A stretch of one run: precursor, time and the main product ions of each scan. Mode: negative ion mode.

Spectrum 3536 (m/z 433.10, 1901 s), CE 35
416.24 305
415.11 554
390.18 25
389.20 64
343.17 31
302.16 344
301.09 999
284.13 36
283.08 91
258.11 71
257.10 211
240.19 35
239.05 117
223.04 57
179.05 61
168.95 124
167.99 304
167.18 103
151.03 41
150.11 75
149.10 28
124.97 48

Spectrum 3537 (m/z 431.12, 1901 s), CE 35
413.04 190
387.19 43
385.05 62
371.13 173
369.26 99
337.25 999
319.03 361
301.20 44
299.21 76
293.20 42
277.16 567
259.14 88
254.96 53
227.02 70
217.15 245
203.01 37
179.05 56
175.15 179
161.05 74
157.04 265
142.97 68
137.03 268

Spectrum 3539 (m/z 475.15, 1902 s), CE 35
458.27 999
457.16 380
440.13 185
416.13 499
415.15 105
414.35 173
413.13 87
396.19 88
370.22 60
358.20 56
340.25 40
339.20 40
300.12 108
299.13 74
281.09 38
215.02 62
193.10 42
175.98 56
175.02 196
174.00 58
173.10 148
156.97 118

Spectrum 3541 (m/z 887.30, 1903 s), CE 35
872.92 18
868.98 40
864.81 64
766.08 22
765.28 10
759.49 12
713.22 64
557.30 16
551.27 11
529.98 14
475.24 999
425.34 13
411.26 161
353.13 15
329.39 19

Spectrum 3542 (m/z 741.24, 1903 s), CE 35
732.94 18
723.21 36
722.59 49
697.23 972
694.93 54
679.10 38
655.08 44
641.24 33
619.34 26
611.10 29
597.75 23
579.18 29
559.09 35
528.83 30
475.44 45
459.48 24
454.94 23
427.20 24
411.22 999
362.88 27
329.11 214
279.27 43

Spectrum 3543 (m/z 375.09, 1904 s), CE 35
360.49 76
358.78 76
357.20 432
345.11 92
341.26 999
339.15 81
331.06 795
329.25 255
313.27 172
303.34 92
297.07 432
267.18 76
253.25 214
237.21 143
212.96 143
197.02 169
193.97 104
168.84 88
161.10 179
151.10 113
147.07 401
111.07 136

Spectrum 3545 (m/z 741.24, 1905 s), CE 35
725.92 30
723.42 16
722.63 41
721.56 18
697.31 999
696.10 82
679.00 30
677.92 22
661.27 16
625.04 32
619.08 62
579.16 29
531.19 16
529.48 15
475.08 29
427.35 21
411.27 844
409.41 20
403.21 19
329.17 331
311.33 18
279.09 42

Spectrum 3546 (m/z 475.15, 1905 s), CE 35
458.25 999
457.15 503
440.26 70
431.92 85
430.29 61
416.20 346
415.36 128
414.49 107
413.07 84
395.91 96
395.15 156
370.12 98
369.24 62
358.46 69
340.14 87
339.08 124
300.12 108
299.16 127
191.08 51
175.03 176
173.04 197
157.00 187

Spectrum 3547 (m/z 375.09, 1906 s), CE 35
357.22 433
345.11 133
341.23 999
331.27 230
329.34 194
315.25 80
307.39 146
298.94 76
298.10 96
297.28 726
255.20 97
237.33 234
214.98 82
212.97 293
208.99 81
205.04 76
195.00 112
173.04 190
151.03 131
147.03 570
137.09 123
129.07 204

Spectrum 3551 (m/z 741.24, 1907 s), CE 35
723.21 101
718.35 22
699.57 19
697.29 798
655.09 23
623.30 28
621.10 21
619.18 120
601.53 20
593.12 32
583.87 21
565.26 40
536.44 27
508.99 28
499.28 46
464.97 21
421.13 21
411.27 999
329.11 418
309.15 19
301.24 31
279.14 60

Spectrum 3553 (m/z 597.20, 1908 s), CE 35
553.21 999

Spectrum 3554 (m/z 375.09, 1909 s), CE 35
357.16 747
341.36 999
331.15 511
329.15 458
315.14 592
309.19 403
297.17 856
285.30 313
269.30 202
255.29 520
253.10 731
226.92 210
225.04 216
223.26 605
213.39 326
197.12 476
173.00 271
167.87 252
166.02 310
154.36 235
147.22 552
110.99 210

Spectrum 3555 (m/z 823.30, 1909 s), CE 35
805.24 46
780.95 19
779.33 26
665.36 17
661.27 22
587.09 17
579.15 12
527.00 15
493.13 64
467.29 20
442.97 13
431.37 15
411.27 999

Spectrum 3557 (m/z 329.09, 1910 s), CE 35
166.99 999
152.02 30
123.10 15

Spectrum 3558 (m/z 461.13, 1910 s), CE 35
355.03 999
337.13 610
193.10 163

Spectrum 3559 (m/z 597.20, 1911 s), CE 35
553.23 999

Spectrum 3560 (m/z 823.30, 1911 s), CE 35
805.59 18
779.07 33
751.28 17
745.02 11
716.67 11
647.48 26
646.02 23
623.37 11
493.15 35
448.96 18
431.41 12
411.20 999
327.28 12
293.33 18

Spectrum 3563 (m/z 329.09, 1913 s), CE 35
167.02 999
151.91 30
123.02 15

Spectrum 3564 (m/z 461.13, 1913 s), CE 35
355.08 999
337.11 732
235.22 10
193.04 170

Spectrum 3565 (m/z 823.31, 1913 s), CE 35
779.03 18
707.46 16
689.43 10
647.14 12
642.04 14
585.23 17
571.39 24
525.35 14
504.94 11
493.60 14
417.18 11
411.26 999
393.16 12
249.31 13

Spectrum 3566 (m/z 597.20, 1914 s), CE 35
553.23 999

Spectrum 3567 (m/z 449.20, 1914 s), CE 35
431.17 162
405.16 111
403.10 999
385.18 130
384.51 66
375.27 34
367.19 90
361.20 19
345.13 86
341.11 195
327.27 52
317.07 72
315.06 15
309.11 29
305.23 21
301.21 46
287.15 97
286.48 21
277.06 15
268.99 32
179.12 34
167.01 18

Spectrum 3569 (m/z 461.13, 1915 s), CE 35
355.12 999
337.08 657
235.19 11
193.08 174

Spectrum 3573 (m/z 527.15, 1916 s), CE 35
509.05 75
508.17 30
491.28 16
483.30 47
482.61 18
481.24 875
467.29 36
439.12 22
435.18 54
409.16 999
402.99 16
391.18 40
365.20 68
349.09 53
347.00 25
305.29 30
273.21 15
203.16 23
185.14 96
178.50 20
175.02 34
157.04 28

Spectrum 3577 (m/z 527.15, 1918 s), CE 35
509.23 44
497.43 17
483.18 56
481.31 818
480.63 37
467.30 46
439.08 24
409.22 999
391.25 44
365.20 132
351.16 21
349.24 28
347.09 22
329.03 46
284.93 17
259.17 16
245.22 16
227.04 15
203.14 31
198.90 15
184.99 51
174.90 39

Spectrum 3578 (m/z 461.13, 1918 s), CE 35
444.23 17
356.12 999
355.09 550
338.18 537
337.11 368
330.21 12
329.40 18
235.19 12
194.03 70
193.02 173

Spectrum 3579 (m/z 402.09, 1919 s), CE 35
358.09 10
249.14 194
222.19 18
151.96 999
134.06 29

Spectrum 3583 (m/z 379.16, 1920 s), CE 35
362.24 12
361.32 129
335.19 22
333.24 999
241.07 12
221.10 11
217.18 50
199.16 26
178.78 20

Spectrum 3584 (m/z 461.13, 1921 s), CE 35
444.31 19
418.17 11
356.13 999
355.08 779
338.17 600
337.10 549
330.15 11
329.07 10
298.23 10
236.07 10
235.05 11
194.13 71
192.98 197

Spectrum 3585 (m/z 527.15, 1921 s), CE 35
509.22 76
483.29 54
481.23 999
466.90 40
463.21 20
449.22 15
437.21 27
409.10 928
405.02 16
391.12 76
365.18 146
349.20 41
346.87 22
341.13 39
329.25 24
305.17 74
275.17 18
227.13 19
203.07 43
185.11 78
179.13 21
174.96 59

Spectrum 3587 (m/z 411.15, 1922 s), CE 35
393.13 999
375.33 72
367.20 80
365.25 414
363.92 63
351.11 833
349.28 340
336.93 35
335.03 48
331.11 51
293.23 187
279.28 503
276.96 43
241.04 35
235.17 908
175.05 387
169.09 50
160.99 332
158.90 69
156.95 193
141.12 31
128.84 56

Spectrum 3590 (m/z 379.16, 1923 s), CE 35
361.17 65
335.21 24
333.11 999
217.17 40
216.16 15
199.09 37
178.92 14
161.16 12
137.00 11

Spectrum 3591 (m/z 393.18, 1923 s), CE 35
375.16 192
357.28 25
349.24 207
347.25 999
346.11 15
345.23 68
335.24 17
333.22 102
331.07 23
309.20 199
279.90 18
261.09 36
231.13 39
213.05 91
197.18 31
195.30 29
185.36 20
181.06 25
179.13 30
169.04 17
165.08 26
161.11 24

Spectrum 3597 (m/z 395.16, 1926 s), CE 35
377.26 36
359.26 17
351.32 12
349.24 999
335.12 41
333.09 16
310.97 13
305.13 12
303.24 18
293.16 34
279.14 20
263.21 264
233.11 71
215.15 16
173.01 27
161.11 45

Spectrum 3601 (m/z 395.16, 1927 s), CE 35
377.06 32
351.11 15
349.19 999
335.10 27
310.88 17
293.09 36
275.19 10
263.17 229
262.56 22
261.16 11
233.13 74
205.09 14
161.04 65

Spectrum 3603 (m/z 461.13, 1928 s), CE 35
444.41 14
418.18 15
416.94 12
415.85 20
356.08 999
355.07 804
346.39 14
345.08 13
338.21 631
337.14 474
330.20 24
329.17 66
299.15 15
194.10 88
193.00 243
137.12 19

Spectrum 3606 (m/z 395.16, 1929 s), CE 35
379.89 23
377.16 67
353.24 12
349.20 999
343.19 12
335.41 18
305.03 13
293.19 72
279.07 36
265.56 17
263.06 363
233.04 75
221.20 16
215.16 36
191.11 13
173.16 15
161.05 74
149.04 23
129.07 18
112.79 12

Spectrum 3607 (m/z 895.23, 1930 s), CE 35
877.12 675
837.31 89
804.99 117
799.23 150
761.43 276
733.32 796
719.06 137
715.51 130
707.33 56
661.03 115
619.25 62
563.39 130
503.37 242
493.26 206
457.06 91
447.14 999
446.30 75
413.25 164

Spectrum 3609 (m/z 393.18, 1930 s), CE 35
375.29 154
357.24 19
349.04 79
347.25 999
345.21 40
333.21 67
330.85 74
319.40 41
315.36 58
309.23 189
305.26 26
289.09 23
267.11 18
261.16 37
259.26 44
249.21 26
231.07 80
213.05 63
194.90 51
178.98 75
161.00 25
119.15 25

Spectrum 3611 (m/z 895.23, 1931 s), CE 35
876.43 141
875.26 68
859.35 190
851.23 107
825.04 67
733.09 262
728.24 39
675.40 74
657.12 93
633.46 34
541.19 83
501.34 74
499.22 108
453.17 59
447.20 999

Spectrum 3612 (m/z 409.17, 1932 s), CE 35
391.27 394
379.34 31
373.33 46
365.03 185
363.23 138
349.20 137
347.18 56
336.97 24
321.13 28
297.33 24
295.22 26
293.33 21
279.13 367
277.22 999
275.20 76
257.25 35
247.23 25
233.00 32
161.09 161
148.92 78
143.07 41
129.06 31

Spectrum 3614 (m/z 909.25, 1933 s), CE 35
891.19 454
865.53 449
819.23 999
811.51 548
755.43 725
745.40 184
729.33 341
723.61 296
643.24 371
611.13 592
585.58 454
465.17 185
385.26 407
283.27 364

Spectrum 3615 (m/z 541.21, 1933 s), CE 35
524.45 72
523.24 418
509.00 78
505.21 53
497.24 294
494.99 999
493.18 178
491.29 64
481.05 329
479.22 78
469.13 62
452.81 50
437.29 115
431.16 58
425.21 53
422.99 88
421.13 200
379.20 504
377.48 51
367.03 130
361.37 70
217.01 57

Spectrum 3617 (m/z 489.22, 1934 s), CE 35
472.22 12
471.08 186
453.24 26
445.14 23
443.31 999
403.01 24
401.14 204
341.26 11
327.21 63
309.05 28
277.23 14
181.10 18

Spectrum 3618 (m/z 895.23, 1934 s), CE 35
877.23 845
873.44 241
851.51 680
797.06 359
777.56 587
749.26 600
744.63 467
733.10 716
642.94 442
587.28 181
557.41 289
547.16 253
540.02 312
535.17 109
509.16 205
501.13 525
448.29 121
447.29 999
381.26 121
299.08 121

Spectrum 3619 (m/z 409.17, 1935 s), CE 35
391.31 409
379.26 34
376.95 25
365.30 114
363.09 208
351.18 54
349.21 186
334.80 32
318.98 46
309.26 54
293.20 38
279.19 284
277.16 999
275.23 105
257.05 125
250.85 24
237.26 62
232.99 28
191.06 25
181.19 27
161.00 99
148.92 53

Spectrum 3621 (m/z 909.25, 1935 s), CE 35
897.33 999
891.22 442
829.24 421
803.33 208
745.57 322
549.13 672
544.03 355
515.03 559
495.90 267

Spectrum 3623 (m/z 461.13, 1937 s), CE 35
443.31 19
417.30 19
373.21 12
355.12 999
345.25 21
337.12 674
329.20 48
193.02 179

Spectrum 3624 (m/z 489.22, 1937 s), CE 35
471.18 81
453.22 24
445.24 14
443.16 999
429.23 12
401.19 140
399.11 19
359.01 13
309.00 24
307.23 14

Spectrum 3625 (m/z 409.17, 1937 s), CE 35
391.30 340
390.22 33
373.28 33
365.22 81
363.22 278
351.16 56
349.22 269
347.15 63
309.14 246
292.76 56
291.06 36
279.11 266
277.16 999
275.16 336
257.07 302
247.14 47
237.10 33
232.98 68
213.16 40
181.15 46
161.15 94
148.94 65

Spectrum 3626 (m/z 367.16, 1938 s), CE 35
351.20 999
349.20 608
331.19 83
323.22 81
321.09 220
291.26 49
279.23 58
235.10 60
218.94 88
205.22 64
188.97 64
183.01 240
179.04 308
173.08 396
170.99 442
154.96 149
147.03 50
145.07 209
141.16 64
126.89 125
125.02 66
117.06 59

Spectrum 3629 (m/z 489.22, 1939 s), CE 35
471.11 30
443.22 999
401.16 88
313.18 14
309.26 13

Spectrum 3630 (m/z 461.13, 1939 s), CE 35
443.12 24
417.17 41
355.08 999
345.29 52
337.11 650
329.13 86
299.25 17
255.15 11
193.04 189
167.07 19
137.06 19

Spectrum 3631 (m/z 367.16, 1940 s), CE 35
352.27 27
351.12 999
349.22 489
323.32 58
321.08 49
249.10 25
235.13 45
218.94 61
201.01 41
183.02 141
178.97 179
173.09 255
170.92 278
161.04 31
159.05 81
154.99 81
147.03 81
145.06 110
143.02 41
141.01 43
127.05 60
125.03 91

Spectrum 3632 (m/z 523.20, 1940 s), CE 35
505.28 112
504.68 50
487.27 34
477.28 999
463.22 77
451.54 17
447.23 20
443.14 12
435.19 12
410.94 14
405.53 16
403.02 19
391.35 19
361.20 247
347.05 20
344.17 22
341.02 16
335.08 20
331.28 35
319.39 12
286.43 13
173.00 23

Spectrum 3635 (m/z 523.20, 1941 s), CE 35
505.22 140
487.25 11
479.16 21
477.15 999
465.21 13
463.31 31
447.00 27
443.34 14
425.18 20
403.23 14
361.18 206
347.19 17
345.54 13
343.32 27
331.17 24
309.09 10
174.96 13
157.08 19

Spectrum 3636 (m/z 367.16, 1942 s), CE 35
352.24 56
351.17 999
349.23 718
331.12 43
323.21 44
279.21 60
235.06 38
218.87 61
205.05 67
201.14 76
186.90 42
183.04 303
179.01 302
172.96 485
171.05 411
158.94 140
154.97 87
146.88 70
145.01 160
126.93 89
125.02 205
117.07 47

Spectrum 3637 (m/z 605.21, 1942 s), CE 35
587.19 999
569.22 440
559.23 25
551.25 179
507.24 38
483.17 11
411.24 86
405.11 15
395.22 39
393.19 14
249.24 12

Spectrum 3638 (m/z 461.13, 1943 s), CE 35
443.15 74
417.16 88
415.21 45
377.16 12
373.20 27
355.12 999
345.30 146
344.26 11
337.05 695
329.22 381
299.16 57
255.00 17
229.13 19
213.11 20
193.04 190
167.03 64
161.09 34
136.96 29

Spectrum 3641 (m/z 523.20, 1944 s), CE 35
505.28 78
477.24 999
463.25 54
361.28 129
331.38 19
310.92 10
293.16 11
172.97 10

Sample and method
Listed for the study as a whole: Petroselinum crispum, blank sample
Acquired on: LTQ-FT (Thermo Fisher Scientific)
This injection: tissue: shoot; cultivar: Paramount; organism: Petroselinum crispum; treatment: greenhouse grown, 15N labeled
Project: LC-MS analysis of parsley
